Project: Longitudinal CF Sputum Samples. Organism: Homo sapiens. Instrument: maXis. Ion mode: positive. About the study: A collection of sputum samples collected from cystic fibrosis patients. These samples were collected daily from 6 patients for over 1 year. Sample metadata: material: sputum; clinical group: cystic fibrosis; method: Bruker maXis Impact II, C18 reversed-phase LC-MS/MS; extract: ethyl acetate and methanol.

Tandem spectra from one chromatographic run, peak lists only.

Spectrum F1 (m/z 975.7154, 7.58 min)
mz,intensity
264.268,90
466.335,33
508.377,295
509.378,133
510.291,75
510.391,999
511.394,246
512.403,37
630.612,135
631.620,40

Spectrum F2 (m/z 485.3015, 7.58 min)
mz,intensity
176.990,175
215.996,51
294.312,44
308.937,56
344.127,42
427.263,93
445.268,999
445.332,45
461.227,100
479.265,53

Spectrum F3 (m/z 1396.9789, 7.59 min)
mz,intensity
366.150,90
466.331,999
467.330,338
508.377,114
510.380,213
511.400,75
532.365,80
723.615,97
931.649,189
932.654,93

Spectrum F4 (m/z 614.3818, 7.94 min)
mz,intensity
138.053,999
139.054,133
168.064,508
186.074,233
204.086,564
264.268,508
366.138,268
502.498,239
520.509,599
521.513,306

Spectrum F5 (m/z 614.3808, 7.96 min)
mz,intensity
138.054,969
168.063,596
186.075,352
204.084,562
264.267,999
265.271,201
366.136,315
502.502,204
520.507,440
521.510,393

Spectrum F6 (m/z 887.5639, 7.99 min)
mz,intensity
184.071,470
283.018,470
341.306,509
342.302,97
627.531,999
628.538,381
629.550,624
630.557,327
631.569,157
887.552,127

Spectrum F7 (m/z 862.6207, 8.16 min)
mz,intensity
184.071,324
264.268,154
283.027,76
490.501,80
520.462,64
603.531,999
604.533,550
605.549,524
606.549,185
800.491,68

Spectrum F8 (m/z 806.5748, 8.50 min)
mz,intensity
146.980,60
184.072,999
185.076,71
361.276,89
623.506,93
667.591,51
747.497,122
803.671,41
804.564,43
806.570,207

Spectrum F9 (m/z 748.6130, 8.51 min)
mz,intensity
184.073,999
185.076,97
265.253,49
308.296,32
339.290,43
605.550,791
606.553,337
607.557,97
746.575,65
748.622,33

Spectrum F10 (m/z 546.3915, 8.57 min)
mz,intensity
111.112,108
119.084,304
155.010,96
263.137,95
374.375,999
375.375,242
392.386,203
472.356,151
528.381,90
546.396,156

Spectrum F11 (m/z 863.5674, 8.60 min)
mz,intensity
184.073,490
208.000,142
265.248,103
339.287,156
341.296,121
520.501,153
603.532,999
604.531,384
605.553,642
606.553,388

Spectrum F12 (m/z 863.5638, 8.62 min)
mz,intensity
184.072,799
283.022,157
341.301,138
520.509,117
603.532,906
604.537,391
605.549,999
605.876,114
606.555,339
859.729,113

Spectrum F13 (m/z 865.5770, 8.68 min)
mz,intensity
184.074,595
215.149,87
263.237,126
267.267,121
603.539,999
604.540,372
605.550,600
606.547,235
607.552,138
862.621,88

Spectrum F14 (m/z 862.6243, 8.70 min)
mz,intensity
118.083,113
184.074,999
185.074,126
317.060,81
341.303,144
520.510,126
603.532,797
604.541,217
605.546,450
606.557,235

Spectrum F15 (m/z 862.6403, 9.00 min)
mz,intensity
184.072,999
185.073,189
186.081,102
603.537,320
604.541,104
605.548,203
676.547,122
799.524,146
859.606,199
862.633,148

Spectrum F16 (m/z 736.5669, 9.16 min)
mz,intensity
146.980,61
184.073,999
185.074,63
340.295,42
535.509,65
679.464,34
681.483,197

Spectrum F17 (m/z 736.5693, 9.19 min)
mz,intensity
146.980,86
184.073,999
184.131,33
185.076,75
340.290,33
535.506,76
557.482,44
592.591,31
679.497,34
681.484,179

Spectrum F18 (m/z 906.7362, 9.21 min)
mz,intensity
184.072,999
185.074,68
627.522,81
629.553,156
630.546,44
700.665,67
902.701,136
903.687,49
904.707,224
906.734,190

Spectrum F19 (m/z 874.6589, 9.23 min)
mz,intensity
146.983,52
184.072,999
185.079,61
813.594,32
815.575,33
817.603,81
819.626,35
874.662,78

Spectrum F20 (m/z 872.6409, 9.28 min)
mz,intensity
173.093,37
184.071,999
185.070,49
243.134,36
333.303,36
491.361,41
671.630,47
813.584,51
815.595,137
817.595,73

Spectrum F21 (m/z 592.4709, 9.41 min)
mz,intensity
104.105,804
105.109,132
184.073,928
185.074,62
240.099,96
253.142,48
451.377,51
531.452,55
590.456,79
592.473,999

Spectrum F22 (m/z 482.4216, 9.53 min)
mz,intensity
85.027,353
123.112,101
141.162,88
144.102,85
237.181,113
312.228,103
324.274,153
325.234,87
380.347,113
482.419,999

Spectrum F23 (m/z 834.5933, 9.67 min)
mz,intensity
184.072,999
236.236,175
264.268,290
474.468,118
492.476,474
493.480,149
649.517,156
773.503,131
816.585,94
832.581,165

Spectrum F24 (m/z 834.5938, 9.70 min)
mz,intensity
184.072,999
236.237,100
264.267,235
361.271,117
492.476,274
493.482,168
649.516,117
773.508,85
816.583,73
832.583,128

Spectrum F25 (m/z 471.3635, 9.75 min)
mz,intensity
140.098,79
172.078,81
209.089,73
249.072,419
305.129,538
306.133,79
312.274,136
313.282,77
361.192,999
362.195,91

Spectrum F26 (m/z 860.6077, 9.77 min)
mz,intensity
184.072,999
185.074,122
262.252,655
263.252,99
280.263,106
500.481,147
518.490,681
519.494,289
842.596,159
843.609,90

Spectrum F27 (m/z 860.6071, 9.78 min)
mz,intensity
184.072,591
262.252,806
263.256,128
280.261,147
500.483,190
518.489,999
519.495,393
520.500,76
842.595,141
843.596,101

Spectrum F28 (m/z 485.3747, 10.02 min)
mz,intensity
140.105,75
172.078,179
268.298,155
283.247,56
309.258,60
319.153,57
326.286,999
327.291,319
382.363,78
485.376,247

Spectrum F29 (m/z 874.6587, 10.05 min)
mz,intensity
95.086,48
184.073,999
185.076,37
691.597,38
760.584,36
815.595,88
817.607,95
818.646,35
819.615,39
872.649,51

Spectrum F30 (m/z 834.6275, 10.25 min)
mz,intensity
146.979,74
184.072,999
185.073,69
361.272,152
387.282,85
649.516,108
773.507,73
776.602,58
831.583,63
832.592,61

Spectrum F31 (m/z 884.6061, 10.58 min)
mz,intensity
184.074,542
184.130,46
185.075,55
305.975,65
306.051,43
349.206,51
548.346,41
613.469,61
882.709,41
884.605,999

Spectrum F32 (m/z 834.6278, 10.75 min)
mz,intensity
146.982,123
184.072,999
185.071,79
186.078,86
265.269,92
361.273,117
362.275,85
363.284,110
695.642,134
782.557,89

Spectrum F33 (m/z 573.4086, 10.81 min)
mz,intensity
120.079,130
135.114,94
139.073,77
202.089,92
322.346,276
380.334,999
381.350,130
476.413,80
556.367,97
573.413,287

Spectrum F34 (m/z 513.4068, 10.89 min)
mz,intensity
116.011,82
140.106,217
193.082,169
201.138,82
256.263,123
296.329,289
320.333,83
354.316,999
355.321,176
513.413,261

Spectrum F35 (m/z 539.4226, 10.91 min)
mz,intensity
172.080,117
183.123,90
282.277,408
322.345,331
323.350,108
363.315,90
380.333,999
381.342,259
436.412,91
539.424,171

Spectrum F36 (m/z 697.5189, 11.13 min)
mz,intensity
93.072,60
184.071,999
195.098,65
201.157,53
264.268,400
337.267,219
514.458,82
515.451,54
520.517,71
639.443,75

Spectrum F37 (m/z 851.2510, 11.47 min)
mz,intensity
184.073,999
185.078,116
355.072,471
356.073,122
357.072,126
371.101,166
373.094,106
782.570,125
791.585,101
849.660,150

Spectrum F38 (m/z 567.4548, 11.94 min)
mz,intensity
132.098,105
172.076,231
282.281,125
310.308,127
350.374,376
408.363,999
409.362,417
464.450,115
521.456,145
567.450,403

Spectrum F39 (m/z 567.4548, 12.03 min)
mz,intensity
140.104,89
172.078,174
350.379,224
351.381,100
365.323,89
391.337,149
408.364,999
409.369,260
464.447,203
567.456,354

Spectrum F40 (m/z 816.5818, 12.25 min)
mz,intensity
184.073,999
185.074,170
756.564,49
757.517,101
758.553,45
759.518,63
813.622,124
814.600,50
814.644,46
816.582,121

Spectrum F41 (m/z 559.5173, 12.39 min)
mz,intensity
97.063,74
158.973,137
196.987,90
236.123,90
260.174,90
270.206,73
283.264,74
284.291,72
296.283,78
559.519,999

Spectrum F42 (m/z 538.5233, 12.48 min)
mz,intensity
252.268,88
264.268,999
265.272,270
281.297,42
282.280,387
283.286,89
295.149,32
351.216,33
536.474,32

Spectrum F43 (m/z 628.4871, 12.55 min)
mz,intensity
249.178,41
255.144,42
282.270,41
311.182,59
312.155,47
429.079,45
529.506,38
560.498,999
561.504,360
562.509,74

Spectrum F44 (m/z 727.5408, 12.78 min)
mz,intensity
146.981,241
164.008,169
184.071,265
330.278,171
337.271,999
338.275,276
339.287,562
364.263,120
585.525,609
669.479,168

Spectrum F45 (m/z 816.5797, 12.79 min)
mz,intensity
184.070,999
185.076,146
185.105,43
207.996,80
684.533,45
757.500,106
758.514,50
759.547,69
812.619,131
813.620,61

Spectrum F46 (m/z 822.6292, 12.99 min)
mz,intensity
88.085,99
107.085,83
184.072,999
185.078,207
358.052,85
531.364,89
757.546,142
763.560,147
764.554,112
820.597,97

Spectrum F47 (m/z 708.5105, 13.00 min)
mz,intensity
184.073,811
495.264,711
551.327,791
552.327,326
553.336,190
607.388,999
608.404,287
609.405,157
663.451,605
664.459,460

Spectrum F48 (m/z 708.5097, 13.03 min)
mz,intensity
184.074,436
439.202,88
495.263,654
496.275,187
551.328,992
552.330,387
607.390,999
608.392,369
663.450,835
664.456,428

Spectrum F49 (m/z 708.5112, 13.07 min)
mz,intensity
184.072,128
495.264,582
496.266,152
551.327,999
552.331,324
607.391,972
608.394,452
609.400,83
663.455,887
664.458,369

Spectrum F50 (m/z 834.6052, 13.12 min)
mz,intensity
173.077,213
184.071,999
207.993,186
361.274,264
651.531,375
775.516,263
776.517,222
776.597,230
832.592,186
834.595,521

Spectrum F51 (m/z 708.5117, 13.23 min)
mz,intensity
184.072,999
185.075,127
495.265,104
496.262,64
551.325,209
552.329,72
607.389,199
608.391,82
663.453,268
665.456,44

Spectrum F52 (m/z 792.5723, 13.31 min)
mz,intensity
184.072,413
185.074,50
265.252,48
339.291,64
341.305,43
352.283,45
604.534,42
605.550,999
606.551,439
607.553,75

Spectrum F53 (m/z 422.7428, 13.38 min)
mz,intensity
213.958,189
269.986,148
283.961,168
295.957,154
333.145,306
335.169,999
336.178,160
339.220,152
353.173,240
355.190,430

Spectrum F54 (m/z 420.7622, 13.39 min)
mz,intensity
211.938,170
213.955,194
283.961,167
333.144,185
335.166,999
337.275,152
339.214,221
353.187,186
355.198,247
357.231,161

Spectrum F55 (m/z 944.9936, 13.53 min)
mz,intensity
104.109,225
795.340,275
816.919,284
893.107,320
899.725,234
901.463,250
932.733,222
935.186,259
937.472,370
944.990,999

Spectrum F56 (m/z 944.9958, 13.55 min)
mz,intensity
164.991,228
358.899,276
375.925,250
498.809,242
838.120,536
887.446,296
921.440,279
922.004,267
935.964,228
944.996,999

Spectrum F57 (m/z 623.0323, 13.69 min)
mz,intensity
351.963,301
393.967,363
463.137,251
478.014,411
516.235,241
523.776,301
540.014,999
541.004,351
559.014,284
623.027,887

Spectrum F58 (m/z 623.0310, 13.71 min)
mz,intensity
225.040,259
339.874,255
375.405,233
380.879,259
432.721,327
441.909,233
484.806,238
540.002,999
558.022,437
623.031,716
